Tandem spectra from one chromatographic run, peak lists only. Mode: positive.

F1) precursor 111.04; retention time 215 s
Major, > 10 %:
111.0806 / 111.0443

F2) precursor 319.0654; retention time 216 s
Major, > 10 %:
319.0652 / 301.0542 / 275.0388 / 261.0232 / 243.0126 / 220.9921 / 105.0336
Minor, ≤ 10 %:
257.0274 / 204.9973 / 202.9819 / 116.9663

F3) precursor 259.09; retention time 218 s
Major, > 10 %:
259.0935 / 215.0220 / 198.0150 / 197.0119 / 179.0016 / 106.0369 / 105.0339
Minor, ≤ 10 %:
237.0416 / 216.0258 / 199.0074 / 192.0618 / 191.0586 / 189.0418 / 184.1681 / 180.0043 / 174.0515 / 173.0470 / 160.9919 / 157.0512 / 145.0697 / 131.0016 / 121.1004

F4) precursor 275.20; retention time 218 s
Major, > 10 %:
275.2000 / 257.1899 / 239.1794 / 214.2065 / 173.1324 / 161.1320 / 159.1164 / 149.0958 / 147.1165 / 145.1010 / 135.1163 / 133.1010 / 131.0854 / 121.1011 / 119.0855 / 109.1015 / 107.0857 / 105.0702
Minor, ≤ 10 %:
183.1160 / 171.1160 / 161.0959 / 117.0700

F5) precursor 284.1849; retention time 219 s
Major, > 10 %:
238.2163 / 197.0123 / 163.0751 / 106.0371 / 105.0338
Minor, ≤ 10 %:
244.0639 / 215.0214 / 190.1861 / 179.0009 / 163.1711 / 152.9019 / 127.0912 / 117.0917

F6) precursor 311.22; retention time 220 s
Major, > 10 %:
293.2108 / 293.1742 / 275.2001 / 189.1116 / 177.1271 / 165.1270 / 163.1120 / 159.1168 / 155.1065 / 151.1118 / 149.0962 / 145.1013 / 139.1116 / 133.1014 / 127.1118 / 125.0961 / 123.0806 / 121.1013 / 119.0861 / 111.0806 / 109.1015 / 107.0858

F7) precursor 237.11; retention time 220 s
Major, > 10 %:
163.0751 / 115.0755 / 105.0338
Minor, ≤ 10 %:
219.1739 / 219.1376 / 151.1118 / 135.1165 / 109.1013 / 109.0649 / 107.0857

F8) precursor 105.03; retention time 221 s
Major, > 10 %:
105.0338
Minor, ≤ 10 %:
103.0549

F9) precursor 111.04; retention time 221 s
Major, > 10 %:
111.0806 / 111.0442

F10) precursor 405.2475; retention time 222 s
Major, > 10 %:
387.2382 / 369.2259 / 245.1378 / 227.1273 / 217.1431 / 189.1118 / 171.1012 / 153.0909 / 143.1064 / 125.0961 / 107.0858
Minor, ≤ 10 %:
345.1687 / 295.1898 / 277.1800 / 259.1697 / 203.0700 / 199.1327 / 135.0801 / 119.0859 / 111.0805 / 109.1014

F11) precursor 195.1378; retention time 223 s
Major, > 10 %:
195.1376 / 177.1271 / 159.1165 / 153.1271 / 149.1323 / 137.0959 / 135.1167 / 133.1011 / 131.0855 / 121.1012 / 121.0648 / 119.0856 / 117.0700 / 111.0806 / 109.1014 / 107.0857 / 105.0700
Minor, ≤ 10 %:
167.1426 / 151.1116 / 135.0804 / 123.1169 / 109.0652

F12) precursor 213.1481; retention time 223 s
Major, > 10 %:
195.1376 / 177.1272 / 167.1427 / 159.1165 / 153.1272 / 149.1323 / 149.0119 / 137.0960 / 135.1167 / 133.1011 / 131.0852 / 131.0016 / 123.1166 / 121.1012 / 119.0855 / 117.0699 / 111.0806 / 109.1014 / 107.0857 / 105.0702
Minor, ≤ 10 %:
135.0804 / 121.0646

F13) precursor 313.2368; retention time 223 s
Major, > 10 %:
295.2262 / 277.2157 / 259.2053 / 249.2213 / 173.1171 / 165.1270 / 161.1323 / 151.1116 / 149.1322 / 147.1166 / 139.1115 / 137.0960 / 135.1168 / 133.1013 / 125.0961 / 123.0805 / 121.1012 / 119.0856 / 111.0805 / 109.1014 / 107.0858 / 105.0700

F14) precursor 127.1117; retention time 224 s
Major, > 10 %:
127.1113 / 109.1014 / 109.0648

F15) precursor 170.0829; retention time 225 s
Major, > 10 %:
167.0225 / 149.0120 / 131.0015 / 127.1118
Minor, ≤ 10 %:
128.9507 / 112.9907 / 109.1015 / 108.0890 / 100.9915

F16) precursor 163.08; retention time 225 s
Major, > 10 %:
139.9819 / 116.9662 / 105.0337
Minor, ≤ 10 %:
131.0488

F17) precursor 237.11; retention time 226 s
Major, > 10 %:
163.0751 / 115.0755 / 105.0337
Minor, ≤ 10 %:
219.1375 / 191.1424 / 185.1008 / 159.1167 / 145.1009 / 135.0804 / 125.0232 / 121.1011 / 119.0857 / 109.1014 / 109.0650 / 107.0859

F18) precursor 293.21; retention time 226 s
Major, > 10 %:
293.2103 / 275.2002 / 257.1899 / 177.1268 / 163.1116 / 159.1164 / 151.1116 / 149.0960 / 147.1169 / 145.1009 / 137.0959 / 135.0804 / 133.1011 / 127.1118 / 125.0962 / 123.0804 / 123.0417 / 121.1012 / 119.0854 / 109.1015 / 107.0858 / 105.0699

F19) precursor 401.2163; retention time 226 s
Major, > 10 %:
401.2144 / 227.1273 / 213.1117 / 189.1119 / 175.0963 / 171.1012 / 157.0857 / 139.0751 / 129.0910 / 125.0961 / 111.0806 / 107.0857
Minor, ≤ 10 %:
383.2039 / 245.1377 / 153.0909 / 143.1064 / 135.0805 / 129.0545 / 121.1012 / 121.0648 / 117.0697 / 109.1013

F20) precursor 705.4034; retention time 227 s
Major, > 10 %:
515.2635 / 451.1944 / 433.1857 / 429.1748 / 411.1641 / 393.1524 / 389.1425 / 375.2114 / 375.1635 / 357.1534 / 339.1429 / 293.0857 / 279.0699 / 275.0752 / 253.0544
Minor, ≤ 10 %:
533.2756 / 371.1324 / 357.2009 / 355.2054 / 267.0706 / 261.1069 / 257.0651

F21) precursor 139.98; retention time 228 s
Major, > 10 %:
139.9820 / 116.9663

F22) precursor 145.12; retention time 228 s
Major, > 10 %:
122.0193 / 121.9662 / 103.0756
Minor, ≤ 10 %:
145.1217 / 117.0699 / 109.1017 / 104.0090 / 103.9559

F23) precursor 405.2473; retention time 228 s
Major, > 10 %:
387.2375 / 369.2271 / 245.1379 / 227.1274 / 217.1431 / 189.1119 / 171.1013 / 153.0910 / 143.1065 / 125.0961 / 107.0858
Minor, ≤ 10 %:
295.1898 / 277.1799 / 199.1326 / 135.0802 / 111.0805 / 109.1013

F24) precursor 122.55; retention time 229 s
Major, > 10 %:
117.9661 / 116.9663 / 107.0490 / 105.0341

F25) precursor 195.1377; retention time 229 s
Major, > 10 %:
195.1376 / 177.1271 / 159.1167 / 151.1118 / 149.1323 / 135.1167 / 135.0801 / 133.1011 / 131.0854 / 121.1014 / 121.0646 / 117.0701 / 111.0807 / 107.0858 / 105.0702
Minor, ≤ 10 %:
167.1428 / 123.1170 / 119.0858 / 109.1013 / 109.0649 / 107.0494

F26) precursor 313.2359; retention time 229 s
Major, > 10 %:
295.2254 / 277.2156 / 249.2207 / 173.1170 / 165.1273 / 161.1321 / 155.1064 / 151.1113 / 149.1323 / 147.1165 / 139.1116 / 137.0960 / 135.1168 / 133.1011 / 125.0961 / 123.1167 / 123.0804 / 121.1012 / 119.0856 / 111.0806 / 109.1014 / 107.0857

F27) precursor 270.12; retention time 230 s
Major, > 10 %:
252.1144 / 212.0833 / 184.0521 / 176.1431
Minor, ≤ 10 %:
252.2315 / 194.1536 / 194.0729 / 158.0961 / 136.1119 / 135.0208 / 134.0964 / 119.0856

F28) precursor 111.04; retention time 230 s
Major, > 10 %:
105.0445

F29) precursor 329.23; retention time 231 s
Major, > 10 %:
293.2111 / 275.2001 / 257.1884 / 221.1524 / 185.1322 / 163.1115 / 151.1116 / 149.0960 / 145.1010 / 141.0908 / 139.1116 / 135.1168 / 133.1011 / 131.0854 / 125.0960 / 123.0805 / 121.1012 / 119.0854 / 111.0805 / 109.1013 / 107.0857 / 105.0701

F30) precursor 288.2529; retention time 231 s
Major, > 10 %:
252.2317 / 250.2160 / 222.2214
Minor, ≤ 10 %:
270.2418 / 253.1794 / 235.2051 / 235.1687 / 234.2206 / 232.2052 / 203.0710 / 186.1848 / 169.1584 / 147.1169 / 121.1014 / 119.0853 / 112.0759 / 111.0807 / 109.1013 / 109.0649 / 107.0858 / 105.0702

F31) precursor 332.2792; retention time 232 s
Major, > 10 %:
314.2684 / 296.2574 / 278.2472 / 260.2374 / 253.0851 / 248.2368 / 209.0594 / 149.0598 / 135.1168 / 123.1169 / 121.1007 / 119.0856 / 109.1014
Minor, ≤ 10 %:
278.2198 / 261.2203 / 205.1945 / 203.1065 / 131.0853 / 117.0702 / 107.0860 / 105.0701 / 105.0341

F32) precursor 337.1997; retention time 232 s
Major, > 10 %:
337.1976 / 319.1887
Minor, ≤ 10 %:
319.2247 / 291.1949 / 181.1211 / 167.1060 / 159.1168 / 151.1117 / 149.0957 / 147.1167 / 145.1011 / 137.0956 / 135.1165 / 133.1011 / 125.0961 / 123.0802 / 121.1010 / 119.0856 / 109.1020 / 109.0651 / 107.0856 / 105.0702

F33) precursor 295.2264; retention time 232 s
Major, > 10 %:
277.2155 / 277.1794 / 209.1169 / 165.1272 / 163.1115 / 161.1323 / 151.1116 / 149.1325 / 147.1165 / 137.0959 / 135.1168 / 133.1012 / 127.1115 / 125.0960 / 125.0597 / 123.0805 / 121.1012 / 119.0856 / 111.0805 / 109.1014 / 107.0859 / 105.0702

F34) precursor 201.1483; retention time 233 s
Major, > 10 %:
201.1480 / 145.1222 / 127.1118 / 109.1015
Minor, ≤ 10 %:
195.9439 / 177.9558 / 173.1326 / 173.0952 / 159.1159 / 158.0250 / 155.9735 / 155.1423 / 149.0534 / 147.1159 / 145.1009 / 137.0957 / 131.0858 / 123.1169 / 119.0855 / 114.0548 / 107.0859 / 103.0755

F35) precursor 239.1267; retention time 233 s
Major, > 10 %:
239.1255 / 163.0752 / 105.0338
Minor, ≤ 10 %:
221.1535 / 221.1173 / 193.1584 / 179.1063 / 175.1479 / 175.1116 / 165.1274 / 153.0910 / 151.1110 / 147.1168 / 135.1167 / 133.1007 / 123.0805 / 123.0439 / 119.0854 / 109.1014 / 109.0649 / 107.0859 / 105.0701

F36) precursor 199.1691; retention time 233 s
Major, > 10 %:
181.1583 / 163.1479 / 139.1118 / 135.1166 / 125.0960 / 123.1170 / 121.1012 / 111.1171 / 111.0807 / 109.1014 / 107.0858 / 100.0760
Minor, ≤ 10 %:
181.1220 / 158.1535 / 158.0024 / 156.1746 / 153.1268 / 139.1480 / 125.0025 / 115.0753 / 106.9924 / 101.0603

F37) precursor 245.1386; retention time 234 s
Major, > 10 %:
245.1363 / 189.1120 / 171.1016 / 125.0961 / 107.0858
Minor, ≤ 10 %:
227.1268 / 192.0905 / 159.1168 / 153.0910 / 145.1019 / 143.1067 / 135.0806 / 133.1012 / 119.0858 / 111.0808 / 109.1014 / 109.0655

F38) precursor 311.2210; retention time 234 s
Major, > 10 %:
311.2194 / 293.2101 / 275.1998 / 257.1894 / 165.1273 / 163.1115 / 159.1167 / 151.1118 / 149.0960 / 147.1169 / 145.1010 / 139.1119 / 135.1165 / 133.1011 / 131.0853 / 125.0962 / 123.0805 / 121.1011 / 119.0859 / 111.0805 / 109.1015 / 107.0859

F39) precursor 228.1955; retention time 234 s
Major, > 10 %:
193.1581 / 175.1479 / 151.1476 / 149.1325 / 147.1166 / 137.0960 / 135.1168 / 133.1010 / 126.0995 / 125.0961 / 123.1166 / 119.0856 / 111.0806 / 109.1014 / 107.0857 / 105.0702
Minor, ≤ 10 %:
228.1954 / 211.1688 / 210.0923 / 190.1151 / 151.1115 / 123.0806

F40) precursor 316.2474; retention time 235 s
Major, > 10 %:
316.2476 / 298.2732 / 257.1745 / 254.0889 / 210.0629 / 209.0592 / 155.1425 / 144.1016
Minor, ≤ 10 %:
275.0763 / 263.1999 / 263.1640 / 253.0851 / 149.0601 / 145.0999 / 137.1318 / 137.0955 / 134.9703 / 125.0962 / 113.0607 / 112.0139 / 111.0802 / 107.0860

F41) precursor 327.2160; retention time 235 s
Major, > 10 %:
291.1945 / 273.1835 / 263.2002 / 245.1898 / 193.1221 / 167.1065 / 163.1118 / 163.0751 / 155.1064 / 149.0959 / 139.1116 / 137.0963 / 137.0600 / 135.0801 / 133.1012 / 125.0961 / 123.0803 / 121.1012 / 119.0857 / 111.0808 / 109.1013 / 107.0858

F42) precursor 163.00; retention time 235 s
Major, > 10 %:
139.9820 / 116.9663 / 105.0337
Minor, ≤ 10 %:
131.0491 / 121.1012 / 107.0857

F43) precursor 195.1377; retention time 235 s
Major, > 10 %:
195.1375 / 177.1638 / 177.1273 / 177.0545 / 159.1165 / 153.0542 / 151.1116 / 149.1323 / 145.0278 / 135.1166 / 135.0804 / 133.1011 / 131.0854 / 121.1013 / 121.0648 / 117.0701 / 111.0806 / 109.1013 / 109.0649 / 107.0857 / 105.0702 / 105.0337

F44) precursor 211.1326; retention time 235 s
Major, > 10 %:
211.1323 / 193.1220 / 175.1477 / 175.1116 / 157.1010 / 149.0959 / 149.0596 / 147.1166 / 135.1167 / 133.1011 / 131.0854 / 129.0697 / 125.0961 / 121.1012 / 119.0856 / 111.0806 / 111.0442 / 109.0649 / 107.0857 / 107.0494 / 105.0702 / 105.0338

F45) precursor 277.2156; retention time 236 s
Major, > 10 %:
277.2157 / 259.2051 / 259.1720 / 245.0693 / 236.0978 / 189.1275 / 175.1476 / 171.1167 / 163.1482 / 161.1323 / 149.1323 / 149.0962 / 147.1167 / 145.1007 / 135.1167 / 133.1010 / 125.0959 / 121.1013 / 119.0858 / 109.1015 / 107.0858 / 105.0703

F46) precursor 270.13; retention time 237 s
Major, > 10 %:
252.1144 / 212.0833 / 184.0521 / 176.1432
Minor, ≤ 10 %:
194.1537 / 194.0728 / 158.0962 / 136.1120 / 135.0206 / 134.0963 / 119.0858

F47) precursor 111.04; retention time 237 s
Major, > 10 %:
108.2385 / 105.0449

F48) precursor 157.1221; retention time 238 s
Major, > 10 %:
157.1221 / 139.1116 / 121.1012 / 111.1170
Minor, ≤ 10 %:
150.9710 / 142.0778 / 139.0754 / 132.8696 / 129.0695 / 115.9641 / 115.1118 / 111.0807 / 101.0600

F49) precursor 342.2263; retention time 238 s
Major, > 10 %:
289.1794 / 268.1899 / 267.1949 / 249.1844 / 231.1739 / 213.1631 / 200.1285 / 193.1587 / 189.1119 / 182.1174 / 175.1479 / 171.1015 / 153.0910 / 147.1168 / 135.0806 / 133.1011 / 125.0962 / 123.0806 / 121.1010 / 109.1014 / 107.0858 / 105.0702

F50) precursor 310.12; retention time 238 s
Major, > 10 %:
166.9561 / 118.0323 / 116.0166 / 100.0219
Minor, ≤ 10 %:
292.1975 / 254.0600 / 223.0186 / 197.9979 / 194.1257 / 193.1221 / 184.9670

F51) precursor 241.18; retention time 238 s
Major, > 10 %:
227.1274 / 194.9434 / 163.1115 / 143.1065 / 135.1170 / 125.0961 / 121.1015 / 107.0858
Minor, ≤ 10 %:
223.1686 / 223.1324 / 217.9587 / 195.1377 / 181.1590 / 181.1214 / 145.1014 / 139.1115 / 139.0746 / 119.0857 / 109.1015 / 109.0648 / 107.0496 / 105.0703

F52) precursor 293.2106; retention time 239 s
Major, > 10 %:
293.2103 / 275.2000 / 223.1324 / 177.1272 / 165.1270 / 163.1116 / 151.1116 / 149.0960 / 145.1010 / 107.0858
Minor, ≤ 10 %:
187.1115 / 159.1166 / 153.0908 / 147.1166 / 137.0959 / 133.1010 / 125.0962 / 123.0804 / 121.1012 / 119.0856 / 109.1013 / 105.0701

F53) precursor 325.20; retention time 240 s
Major, > 10 %:
325.1985 / 307.1889 / 289.1793 / 271.1669 / 261.1856 / 193.1222 / 191.1061 / 163.1115 / 163.0751 / 161.0959 / 155.1067 / 153.0905 / 149.0963 / 135.0804 / 133.1012 / 125.0962 / 123.0802 / 121.1012 / 121.0648 / 119.0857 / 109.1014 / 107.0856

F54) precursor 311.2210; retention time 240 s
Major, > 10 %:
311.2193 / 293.2104 / 275.2000 / 257.1893 / 195.1377 / 177.1271 / 166.9558 / 165.1270 / 163.1115 / 161.0959 / 159.1167 / 155.1065 / 151.1115 / 139.1115 / 137.0960 / 135.1167 / 133.1010 / 125.0961 / 121.1013 / 119.0856 / 109.1013 / 107.0857

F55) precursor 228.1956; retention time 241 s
Major, > 10 %:
193.1586 / 175.1479 / 151.1480 / 149.1323 / 147.1165 / 137.0958 / 135.1169 / 133.1011 / 123.1169 / 119.0856 / 111.0807 / 109.1014
Minor, ≤ 10 %:
228.1973 / 211.1698 / 210.1849 / 151.1115 / 125.0962 / 123.0806 / 121.1011 / 111.1170 / 107.0858 / 105.0701

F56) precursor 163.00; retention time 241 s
Major, > 10 %:
139.9820 / 116.9663 / 105.0337
Minor, ≤ 10 %:
145.0642 / 131.0493 / 121.1013 / 107.0857

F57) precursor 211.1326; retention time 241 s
Major, > 10 %:
211.1325 / 193.1221 / 175.1478 / 175.1115 / 157.1010 / 149.0957 / 147.1167 / 133.1011 / 131.0856 / 129.0699 / 121.1011 / 119.0856 / 111.0807 / 107.0858 / 107.0493 / 105.0702
Minor, ≤ 10 %:
193.1580 / 165.1272 / 149.0594 / 111.0442 / 109.1016 / 109.0651

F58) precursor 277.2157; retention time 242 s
Major, > 10 %:
277.2157 / 259.2046 / 259.1719 / 241.1948 / 207.1370 / 175.1478 / 171.1170 / 163.1482 / 161.1322 / 161.0954 / 149.1322 / 149.0958 / 147.1165 / 145.1010 / 135.1167 / 133.1011 / 121.1012 / 119.0857 / 111.0805 / 109.1015 / 107.0858 / 105.0702

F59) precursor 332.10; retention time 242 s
Major, > 10 %:
332.1045 / 177.0284 / 166.0576 / 165.0544 / 149.0595 / 140.0139
Minor, ≤ 10 %:
314.2677 / 296.2578 / 291.0688 / 278.2483 / 278.2191 / 201.9690 / 195.0392 / 155.1070 / 150.0627 / 122.0318 / 121.1010 / 121.0285 / 120.9660 / 109.1015 / 107.0859 / 105.0339

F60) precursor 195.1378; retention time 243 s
Major, > 10 %:
195.1377 / 177.1633 / 177.1272 / 177.0541 / 159.1166 / 151.1117 / 149.1323 / 135.1167 / 135.0804 / 133.1011 / 131.0855 / 121.1013 / 121.0648 / 117.0701 / 111.0807 / 109.1015 / 107.0858 / 105.0701
Minor, ≤ 10 %:
145.0283 / 123.1168 / 109.0650 / 107.0494

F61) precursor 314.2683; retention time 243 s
Major, > 10 %:
278.2472 / 276.2315 / 248.2366 / 163.0751
Minor, ≤ 10 %:
296.2584 / 296.2289 / 291.0699 / 278.2194 / 260.2365 / 258.2213 / 147.1164 / 141.1268 / 135.1167 / 133.1011 / 125.0960 / 121.1013 / 119.0858 / 112.0760 / 109.1012 / 107.0858 / 105.0703 / 105.0336

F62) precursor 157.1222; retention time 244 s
Major, > 10 %:
157.1221 / 139.1116 / 121.1013 / 111.1169
Minor, ≤ 10 %:
142.0771 / 139.0755 / 129.0695 / 115.9639 / 115.1118 / 111.0807 / 109.1018 / 101.0599

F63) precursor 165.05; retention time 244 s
Major, > 10 %:
141.9781 / 121.0284
Minor, ≤ 10 %:
147.1165 / 147.0804 / 139.9822 / 137.0957 / 123.1168 / 123.0805 / 121.1009 / 119.0855 / 118.9631 / 116.9662 / 109.1014 / 107.0858 / 105.0701 / 100.9528

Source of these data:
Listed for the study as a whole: Homo sapiens, Felis catus
MS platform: qExactive
Study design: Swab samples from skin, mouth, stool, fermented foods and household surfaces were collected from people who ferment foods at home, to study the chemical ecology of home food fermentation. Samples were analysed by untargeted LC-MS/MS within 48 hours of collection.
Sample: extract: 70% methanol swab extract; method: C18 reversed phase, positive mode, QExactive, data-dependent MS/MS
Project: Fermentation Festival Samples GNPS
